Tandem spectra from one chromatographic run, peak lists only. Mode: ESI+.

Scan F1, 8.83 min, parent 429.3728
{"masses": [429.3689,205.1177,203.1073,191.1059,177.0822,165.0889,149.1018,88.1143,67.0542,59.0662], "heights": [100,2,1,4,2,24,2,2,1,1]}

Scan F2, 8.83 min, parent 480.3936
{"masses": [480.3985,445.3686,281.0616,167.9920,89.1165,89.0693,88.1127], "heights": [100,12,2,14,32,2,57]}

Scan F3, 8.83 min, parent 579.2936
{"masses": [579.2940,301.1420], "heights": [21,100]}

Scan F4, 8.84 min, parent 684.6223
{"masses": [684.6149,672.6018,649.5978,579.5355,411.3349,410.3306,387.3552,385.3187,384.3170,369.3516], "heights": [100,2,13,12,7,8,4,4,6,4]}

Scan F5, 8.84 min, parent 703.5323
{"masses": [703.5333,701.3005,265.2486,184.0715,165.0942,124.9995], "heights": [100,4,3,68,3,3]}

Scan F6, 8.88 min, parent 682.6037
{"masses": [682.5988,665.4656,664.6606,609.3954,577.5209,553.3352,523.4776,409.3320,385.3459,383.3149], "heights": [100,26,5,5,15,5,12,18,13,12]}

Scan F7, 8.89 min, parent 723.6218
{"masses": [706.5060,663.4548,650.6403,632.6354,607.3916,551.3251,495.2681,264.2680,74.0976,59.0622], "heights": [19,100,30,85,16,10,7,11,17,5]}

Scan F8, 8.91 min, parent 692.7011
{"masses": [692.7014,675.5801,674.6230,657.5890,632.6396,414.2701,413.2668,302.1429,301.1386,59.0619], "heights": [79,5,4,5,3,100,63,25,28,6]}

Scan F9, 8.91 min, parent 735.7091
{"masses": [735.7077,602.5266,601.5184,574.4828,546.4702,518.4312,438.3583,437.3614,436.3436,435.3472], "heights": [100,34,18,15,15,17,30,44,14,20]}

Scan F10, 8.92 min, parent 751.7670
{"masses": [751.7683,710.3859,709.3892,650.6498,634.6269,632.6328,311.3169,102.1266,89.1153,88.1117], "heights": [100,54,4,6,3,18,4,33,4,30]}

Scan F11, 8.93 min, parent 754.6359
{"masses": [754.6252,713.3995,713.3699,695.5085,672.6267], "heights": [63,8,11,6,100]}

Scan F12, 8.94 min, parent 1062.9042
{"masses": [1062.9094,672.6252,413.2652], "heights": [58,100,8]}

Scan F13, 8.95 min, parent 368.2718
{"masses": [351.2469,323.3161,280.0933,199.9626,102.1246,102.0900,90.1186,89.1163,89.0706,88.1127], "heights": [6,17,3,14,4,4,11,53,3,100]}

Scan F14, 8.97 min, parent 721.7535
{"masses": [721.7570,719.2144,686.6315,634.6605,580.5430,451.2237,424.3646,397.2763,88.1123,59.0620], "heights": [100,2,2,11,6,5,3,19,22,8]}

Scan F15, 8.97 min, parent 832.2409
{"masses": [832.2406,773.5134,649.5231,577.1213,503.1106,429.0886,415.0378,355.0710,281.0508,221.0855], "heights": [100,3,3,2,3,4,2,18,6,3]}

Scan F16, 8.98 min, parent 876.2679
{"masses": [876.2663,859.6323,817.6056,789.6404,789.6110,603.5358,577.5314,577.4971,184.0723,59.0619], "heights": [100,3,3,4,3,4,3,2,6,5]}

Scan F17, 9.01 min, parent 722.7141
{"masses": [722.7155,705.4951,704.6883,664.6563,646.6522,425.3661,398.2806,397.2759,88.1124,59.0623], "heights": [100,1,1,1,3,1,1,1,1,8]}

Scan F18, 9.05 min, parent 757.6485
{"masses": [748.7670,722.6169,699.4827,698.4565,675.6549,675.6336,550.4872,367.2542,367.2313,184.0737], "heights": [18,29,17,35,33,40,28,30,25,100]}

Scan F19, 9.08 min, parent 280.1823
{"masses": [206.0897,205.0854,150.0265,149.0230,122.0320,121.0281], "heights": [18,6,100,99,4,5]}

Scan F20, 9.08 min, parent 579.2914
{"masses": [579.2953,301.1414], "heights": [18,100]}

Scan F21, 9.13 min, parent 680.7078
{"masses": [663.4548,607.3878,551.3297,495.2657,439.2022], "heights": [100,30,19,16,4]}

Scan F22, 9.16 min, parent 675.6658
{"masses": [675.6675,658.6397,640.6293,360.3529], "heights": [13,4,100,27]}

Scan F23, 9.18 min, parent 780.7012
{"masses": [763.6425,745.6267,721.4844,679.6183,597.4868,577.5183,549.4858,523.4772,495.4393,184.0735], "heights": [8,18,16,6,14,100,21,6,5,6]}

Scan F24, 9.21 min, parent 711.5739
{"masses": [606.5458,578.5241,577.5195,438.3662,437.3657,412.3516,411.3475,410.3324,409.3328,343.2233], "heights": [18,100,23,76,54,69,55,12,9,13]}

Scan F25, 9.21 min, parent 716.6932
{"masses": [716.6932,639.6168,59.0627], "heights": [100,1,19]}

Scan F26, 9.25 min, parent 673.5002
{"masses": [656.6512,655.6089,640.6112,638.6204,638.5809,369.3516,358.3461,358.3343], "heights": [3,3,3,100,6,4,14,8]}

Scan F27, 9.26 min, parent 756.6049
{"masses": [756.6096,696.5916,636.5184,416.3147,355.2522,337.2435,184.0730], "heights": [100,24,1,2,1,14,2]}

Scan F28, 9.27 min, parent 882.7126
{"masses": [865.6964,778.5942,623.5073,599.5051,597.4885,573.4875,571.4767,561.4520,337.2710,184.0712], "heights": [50,25,100,17,11,99,55,13,9,9]}

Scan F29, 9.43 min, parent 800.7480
{"masses": [800.7434,782.7399,599.5073,522.5275,502.5025,479.4079,264.2657,236.2391,184.0734], "heights": [55,100,5,3,17,7,16,3,6]}

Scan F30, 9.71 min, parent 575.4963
{"masses": [575.5038,557.5598,296.1820,280.1620,279.1614,239.2377,206.0868,205.0880,150.0246,149.0216], "heights": [100,1,1,11,12,1,2,5,4,8]}

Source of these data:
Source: Homo sapiens
Sample: neuropathy: absent; clinical group: pre-diabetic; material: plasma; method: reversed-phase LC-MS positive mode QTOF
Study: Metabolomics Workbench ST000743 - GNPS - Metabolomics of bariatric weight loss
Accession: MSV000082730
